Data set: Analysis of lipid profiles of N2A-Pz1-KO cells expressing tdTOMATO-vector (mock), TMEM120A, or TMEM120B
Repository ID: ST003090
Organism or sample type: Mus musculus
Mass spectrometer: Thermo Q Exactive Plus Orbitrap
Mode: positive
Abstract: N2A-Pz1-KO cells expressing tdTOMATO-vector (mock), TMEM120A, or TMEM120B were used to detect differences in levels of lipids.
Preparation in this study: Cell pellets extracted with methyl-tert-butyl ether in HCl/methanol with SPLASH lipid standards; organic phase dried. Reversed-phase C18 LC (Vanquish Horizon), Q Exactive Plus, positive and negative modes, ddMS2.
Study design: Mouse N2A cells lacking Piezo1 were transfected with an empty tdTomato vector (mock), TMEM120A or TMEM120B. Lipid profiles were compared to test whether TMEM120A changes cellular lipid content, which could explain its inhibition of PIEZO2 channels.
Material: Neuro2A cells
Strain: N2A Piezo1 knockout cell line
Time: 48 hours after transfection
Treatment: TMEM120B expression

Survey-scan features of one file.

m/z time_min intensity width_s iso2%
559.323 9.00 1.4e5 11 -
366.321 9.00 1.4e5 12 -
528.329 9.00 1.1e5 16 -
528.365 9.01 2.2e5 11 -
534.414 9.01 1.1e5 11 -
600.467 9.02 5.8e5 17 -
346.331 9.02 4.4e5 15 -
493.292 9.02 4.1e5 11 -
570.456 9.02 2.0e5 20 -
533.284 9.02 1.7e5 17 -
365.304 9.03 2.7e5 13 -
393.239 9.03 2.3e5 16 -
428.276 9.03 1.2e5 11 -
304.284 9.03 1.0e5 15 -
626.337 9.04 1.4e5 19 -
505.309 9.04 1.2e5 11 -
431.428 9.04 1.1e5 9 -
791.590 9.04 1.1e5 13 -
398.362 9.04 9.8e4 19 -
429.376 9.04 9.3e4 12 -
424.341 9.04 8.4e4 24 -
313.273 9.05 2.4e5 57 -
313.154 9.05 1.1e5 13 -
331.284 9.05 1.1e5 11 -
527.434 9.05 1.0e5 20 -
571.460 9.05 8.7e4 13 -
574.313 9.06 3.3e5 18 -
834.613 9.06 1.4e5 13 -
313.237 9.06 1.1e5 10 -
550.347 9.06 9.3e4 4 -
476.311 9.06 8.4e4 8 -
484.302 9.06 8.4e4 15 -
338.276 9.06 8.3e4 8 -
428.373 9.07 3.2e5 14 -
310.206 9.07 1.4e5 11 -
953.561 9.07 1.1e5 6 -
385.273 9.07 1.0e5 13 -
361.273 9.08 3.7e5 13 -
430.425 9.08 2.5e5 12 -
316.284 9.08 1.5e5 12 -
463.302 9.08 9.8e4 10 -
365.227 9.08 9.0e4 9 -
360.310 9.08 8.8e4 17 -
458.347 9.09 6.9e5 12 -
526.430 9.09 3.4e5 19 -
337.273 9.09 3.0e5 15 -
622.407 9.09 8.9e4 15 -
309.203 9.10 7.4e5 14 -
556.441 9.10 7.3e5 16 7
374.326 9.10 2.2e5 16 -
336.310 9.10 1.8e5 16 -
353.265 9.10 1.4e5 13 -
416.373 9.10 9.0e4 24 -
647.315 9.10 1.0e5 18 -
406.388 9.10 9.0e4 12 -
746.561 9.11 3.7e5 15 13
383.330 9.11 1.3e5 11 -
345.226 9.11 1.3e5 11 -
642.360 9.11 1.2e5 14 -
426.324 9.11 9.5e4 11 -
590.321 9.12 4.6e5 12 -
332.279 9.12 3.0e5 12 -
430.405 9.12 1.2e5 12 -
604.441 9.12 1.1e5 11 -
455.349 9.13 3.5e5 9 -
305.268 9.13 1.4e5 13 -
440.276 9.13 8.5e4 15 -
724.438 9.13 8.4e4 23 -
301.237 9.14 3.3e5 14 -
301.216 9.14 1.1e5 14 -
388.341 9.14 1.1e5 12 -
346.294 9.14 8.8e4 15 -
596.391 9.14 8.6e4 9 -
546.256 9.15 2.7e5 21 -
560.414 9.15 9.7e4 16 -
388.405 9.15 8.5e4 12 -
323.218 9.16 4.3e5 11 -
585.339 9.16 2.6e5 11 -
703.538 9.16 2.4e5 13 -
311.294 9.16 1.7e5 10 -
438.269 9.16 1.2e5 13 -
625.334 9.17 4.9e5 17 -
607.323 9.17 4.3e5 11 -
310.237 9.17 2.9e5 11 -
484.399 9.17 1.0e5 10 -
323.255 9.17 1.1e5 17 -
702.535 9.18 5.5e5 16 -
482.404 9.18 3.8e5 19 -
480.344 9.18 3.2e5 14 -
790.587 9.18 2.3e5 16 -
318.263 9.18 1.5e5 14 -
471.248 9.18 1.1e5 12 -
570.256 9.18 1.0e5 13 -
648.422 9.18 9.7e4 13 -
302.240 9.18 8.4e4 10 -
512.415 9.19 7.8e5 17 5
529.301 9.19 8.9e4 9 -
463.130 9.19 8.3e4 10 -
319.190 9.20 1.7e5 13 -
386.379 9.20 1.3e5 10 -
419.275 9.20 1.1e5 10 -
311.240 9.20 7.9e4 9 -
414.320 9.21 3.7e5 13 -
550.313 9.21 2.3e5 20 -
1026.562 9.21 1.1e5 9 -
997.624 9.21 1.0e5 5 -
603.412 9.21 9.5e4 7 -
530.321 9.22 4.9e5 8 -
370.128 9.22 1.8e5 10 -
483.408 9.22 1.4e5 16 -
386.362 9.22 1.1e5 26 -
481.348 9.22 9.7e4 12 -
1003.577 9.23 4.6e5 8 -
437.265 9.23 4.3e5 16 -
979.576 9.23 4.2e5 9 20
311.218 9.23 2.5e5 13 -
334.294 9.23 1.5e5 14 -
540.248 9.23 1.5e5 16 -
955.577 9.23 1.4e5 9 -
457.232 9.23 1.2e5 11 -
445.371 9.23 8.5e4 12 -
328.320 9.23 2.0e5 18 -
522.335 9.23 2.0e5 8 -
1027.577 9.23 1.9e5 8 -
460.281 9.23 9.9e4 6 -
556.211 9.23 8.9e4 13 -
343.376 9.24 6.8e5 11 -
419.255 9.24 2.1e5 13 -
362.326 9.24 9.0e4 11 -
658.509 9.25 7.2e5 15 -
438.378 9.25 4.0e5 17 -
444.367 9.25 2.8e5 13 -
1025.558 9.25 1.7e5 7 -
1001.558 9.25 1.7e5 11 -
554.380 9.25 1.2e5 12 -
376.341 9.26 2.9e5 10 -
402.374 9.26 2.3e5 12 -
313.365 9.26 1.2e5 13 -
395.246 9.26 9.2e4 13 -
414.288 9.26 8.1e4 8 -
307.266 9.28 1.8e5 11 -
458.314 9.28 1.1e5 9 -
440.373 9.28 8.3e4 12 -
610.370 9.28 8.3e4 12 -
439.381 9.29 1.1e5 16 -
339.250 9.29 9.2e4 15 -
322.243 9.29 8.4e4 10 -
312.362 9.29 4.9e5 12 -
330.299 9.29 1.9e5 12 -
395.355 9.29 8.9e4 18 -
360.374 9.29 8.1e4 12 -
394.243 9.30 4.2e5 12 -
624.386 9.30 1.8e5 11 -
1029.592 9.30 1.0e5 12 -
588.468 9.31 1.9e5 8 -
399.198 9.31 1.6e5 11 -
343.190 9.31 1.5e5 9 -
321.205 9.31 1.4e5 11 -
554.308 9.31 9.2e4 25 -
490.292 9.32 5.0e5 19 -
321.239 9.33 3.3e5 14 -
370.294 9.33 2.9e5 15 -
488.274 9.33 1.1e5 9 -
509.330 9.34 1.7e5 6 -
344.315 9.34 1.5e5 11 -
338.232 9.35 2.1e5 11 -
598.370 9.35 8.8e4 27 -
592.336 9.36 4.0e5 12 -
467.295 9.36 3.7e5 19 -
574.453 9.36 3.1e5 8 -
344.242 9.36 1.2e5 9 -
499.371 9.36 8.5e4 7 -
397.271 9.36 2.8e5 16 -
307.223 9.36 9.1e4 9 -
399.357 9.37 2.5e5 12 -
331.224 9.37 1.5e5 9 -
603.298 9.37 1.3e5 4 -
327.272 9.37 1.2e5 11 -
516.388 9.37 9.4e4 14 -
387.288 9.37 9.3e4 10 -
376.318 9.37 9.1e4 14 -
699.370 9.38 1.4e5 9 -
572.361 9.38 1.4e5 11 -
314.341 9.39 3.6e5 12 -
341.304 9.39 3.3e5 24 -
394.352 9.39 3.2e5 20 -
468.344 9.39 2.1e5 8 -
1021.621 9.39 1.1e5 9 -
580.360 9.39 1.1e5 21 -
442.294 9.39 8.5e4 16 -
518.823 9.39 8.4e4 5 -
499.347 9.40 4.8e5 13 -
326.268 9.40 4.3e5 15 -
594.375 9.40 1.8e5 12 -
610.279 9.40 1.4e5 9 -
1019.605 9.40 1.4e5 6 -
597.459 9.40 1.1e5 7 -
995.605 9.40 9.9e4 5 -
521.330 9.40 9.5e4 13 -
652.417 9.40 9.1e4 34 -
1013.652 9.41 3.2e5 6 21
600.323 9.41 1.9e5 10 -
999.638 9.41 1.6e5 7 -
973.623 9.41 1.3e5 5 -
627.349 9.41 8.7e4 4 -
534.294 9.42 5.3e5 11 -
336.325 9.42 3.8e5 15 -
531.328 9.42 2.5e5 7 -
624.319 9.42 1.4e5 10 -
429.318 9.42 9.9e4 9 -
665.298 9.42 9.3e4 5 -
1039.668 9.42 4.9e5 5 31
608.391 9.42 2.6e5 17 -
1065.684 9.42 2.5e5 7 -
554.392 9.42 1.9e5 11 -
342.308 9.42 1.0e5 14 -
1046.624 9.42 9.7e4 7 -
1022.625 9.42 9.2e4 14 -
615.486 9.43 3.3e5 16 -
504.343 9.43 2.0e5 9 -
355.190 9.43 1.9e5 9 -
778.994 9.43 1.1e5 6 -
492.323 9.44 5.7e5 11 -
372.216 9.44 1.9e5 10 -
531.829 9.44 1.6e5 5 -
993.677 9.44 1.6e5 7 -
636.294 9.44 1.5e5 7 -
441.441 9.44 9.7e4 11 -
315.344 9.44 8.7e4 10 -
571.460 9.45 3.4e5 15 -
1045.621 9.45 1.7e5 8 -
1066.687 9.45 1.3e5 5 -
1049.654 9.45 1.3e5 6 -
544.838 9.45 1.2e5 7 -
497.279 9.45 9.9e4 10 -
380.336 9.46 7.7e5 12 -
363.310 9.46 1.7e5 10 -
618.360 9.46 1.4e5 7 -
649.506 9.46 1.3e5 8 -
414.357 9.46 1.3e5 8 -
385.292 9.46 1.2e5 11 -
792.002 9.46 1.2e5 3 -
464.430 9.46 1.0e5 20 -
587.346 9.46 9.8e4 9 -
677.537 9.46 8.4e4 12 -
623.315 9.47 4.4e5 10 -
450.415 9.47 1.2e5 11 -
589.347 9.47 8.9e4 10 -
550.289 9.48 8.0e5 9 -
476.300 9.48 2.9e5 11 -
350.326 9.49 3.6e5 19 -
576.416 9.49 3.5e5 11 -
361.234 9.49 2.8e5 8 17
549.354 9.49 2.2e5 12 -
563.404 9.49 1.1e5 9 -
543.509 9.49 8.3e4 11 -
548.295 9.49 2.9e5 10 -
420.182 9.49 8.6e4 9 -
588.343 9.50 2.6e5 12 -
344.352 9.50 2.0e5 12 -
663.521 9.50 1.5e5 12 -
724.474 9.50 1.1e5 12 -
384.216 9.50 9.5e4 9 -
472.362 9.50 8.9e4 18 -
562.401 9.51 3.5e5 12 -
476.275 9.51 2.3e5 11 -
355.281 9.51 1.0e5 15 -
474.395 9.51 9.9e4 13 -
485.503 9.51 9.8e4 20 -
353.264 9.53 1.7e5 15 -
848.629 9.53 1.2e5 10 -
540.328 9.53 9.8e4 12 -
364.232 9.53 9.2e4 7 -
440.279 9.54 5.7e5 10 -
556.323 9.54 1.6e5 22 -
426.263 9.54 1.4e5 8 -
470.383 9.54 1.4e5 9 -
311.255 9.54 1.0e5 7 -
367.320 9.54 9.8e4 13 -
549.298 9.54 9.4e4 11 -
433.331 9.54 8.0e4 12 -
398.232 9.55 5.9e5 9 -
527.434 9.55 2.9e5 17 -
997.621 9.55 2.2e5 6 -
333.299 9.55 1.6e5 15 -
391.130 9.55 1.4e5 9 -
1080.633 9.55 1.0e5 5 -
576.329 9.55 8.7e4 17 -
413.206 9.55 8.3e4 9 -
975.639 9.55 3.2e5 8 -
1007.608 9.55 3.1e5 7 -
354.258 9.55 1.5e5 12 -
524.314 9.55 1.4e5 6 -
352.261 9.56 4.7e5 11 -
316.284 9.56 2.2e5 22 -
770.480 9.56 2.0e5 21 -
357.216 9.56 1.3e5 8 -
622.406 9.56 1.3e5 14 -
1005.613 9.56 1.3e5 7 -
620.391 9.56 1.2e5 12 -
628.353 9.56 9.5e4 12 -
666.433 9.57 4.0e5 10 -
513.318 9.57 2.7e5 10 -
534.355 9.57 2.2e5 12 -
1047.637 9.57 2.0e5 11 -
399.235 9.57 1.6e5 10 -
842.587 9.57 1.0e5 15 -
605.428 9.57 9.0e4 11 -
363.289 9.58 2.3e5 10 -
634.407 9.58 2.2e5 16 -
933.592 9.58 1.0e5 6 -
957.592 9.58 9.4e4 7 -
582.431 9.58 8.6e4 5 -
319.284 9.59 4.1e5 11 -
609.338 9.59 2.4e5 11 -
1025.656 9.59 2.4e5 9 35
609.459 9.59 1.8e5 11 -
368.315 9.59 1.8e5 9 -
337.313 9.59 1.6e5 9 -
804.603 9.59 1.6e5 15 -
688.415 9.59 1.5e5 11 -
650.401 9.59 1.1e5 10 -
567.354 9.59 8.6e4 12 -
1050.746 9.60 3.6e5 7 23
341.265 9.60 2.2e5 11 -
495.308 9.60 1.7e5 9 -
1003.661 9.60 1.6e5 7 -
1008.611 9.60 1.6e5 9 -
553.332 9.60 1.3e5 10 -
669.452 9.60 1.3e5 10 -
460.326 9.60 1.3e5 10 -
547.345 9.60 1.2e5 13 -
462.296 9.60 1.1e5 8 -
570.471 9.60 1.1e5 12 -
1024.730 9.60 1.0e5 7 -
1071.636 9.60 9.1e4 15 -
522.736 9.60 8.6e4 8 -
354.336 9.60 8.1e4 9 -
1065.684 9.61 4.7e5 8 25
627.350 9.61 2.5e5 12 -
1040.671 9.61 1.6e5 5 -
420.404 9.61 1.5e5 16 -
507.316 9.61 1.3e5 10 -
1048.640 9.61 1.2e5 14 -
336.310 9.61 7.8e5 12 -
528.392 9.61 7.6e5 12 -
494.360 9.61 1.5e5 10 -
1073.731 9.61 1.1e5 3 -
552.329 9.62 4.1e5 20 -
668.449 9.62 3.3e5 12 -
626.339 9.62 2.1e5 10 -
406.388 9.62 1.8e5 13 -
505.346 9.62 1.1e5 5 -
526.365 9.63 8.9e4 8 -
560.310 9.64 7.2e5 16 9
451.279 9.64 2.5e5 12 -
623.474 9.64 1.4e5 8 -
408.229 9.64 1.3e5 9 -
553.386 9.64 1.1e5 9 -
464.292 9.65 7.9e5 12 -
320.279 9.65 2.5e5 10 -
760.576 9.65 2.3e5 17 -
698.459 9.65 1.9e5 12 -
374.302 9.65 1.7e5 4 -
805.010 9.65 1.2e5 5 -
516.306 9.65 9.3e4 11 -
635.410 9.65 8.8e4 20 -
423.286 9.65 8.2e4 18 -
303.252 9.66 4.4e5 12 -
580.407 9.66 2.9e5 15 -
306.300 9.66 2.3e5 20 -
636.422 9.66 1.7e5 18 -
464.358 9.66 1.7e5 12 -
343.211 9.66 1.3e5 7 -
735.406 9.66 9.3e4 9 -
549.314 9.66 8.8e4 7 -
620.322 9.66 8.2e4 9 -
363.171 9.67 3.7e5 11 -
325.234 9.67 3.0e5 12 -
439.425 9.67 2.5e5 13 -
385.153 9.67 1.2e5 10 -
320.242 9.67 1.1e5 12 -
629.314 9.67 1.0e5 10 -
506.359 9.67 8.4e4 21 -
492.308 9.68 6.8e5 20 -
352.320 9.68 6.0e5 15 -
681.359 9.68 1.3e5 9 -
761.580 9.68 1.0e5 8 -
436.260 9.68 9.9e4 7 -
321.205 9.68 8.4e4 9 -
493.311 9.70 2.1e5 19 -
362.362 9.70 1.0e5 9 -
691.313 9.70 9.6e4 20 -
539.334 9.70 9.0e4 13 -
690.431 9.71 9.1e4 18 -
1004.576 9.72 8.3e4 14 -
1005.590 9.73 2.0e5 17 -
638.401 9.73 1.5e5 6 -
582.431 9.73 1.0e5 7 -
335.257 9.73 8.7e4 9 -
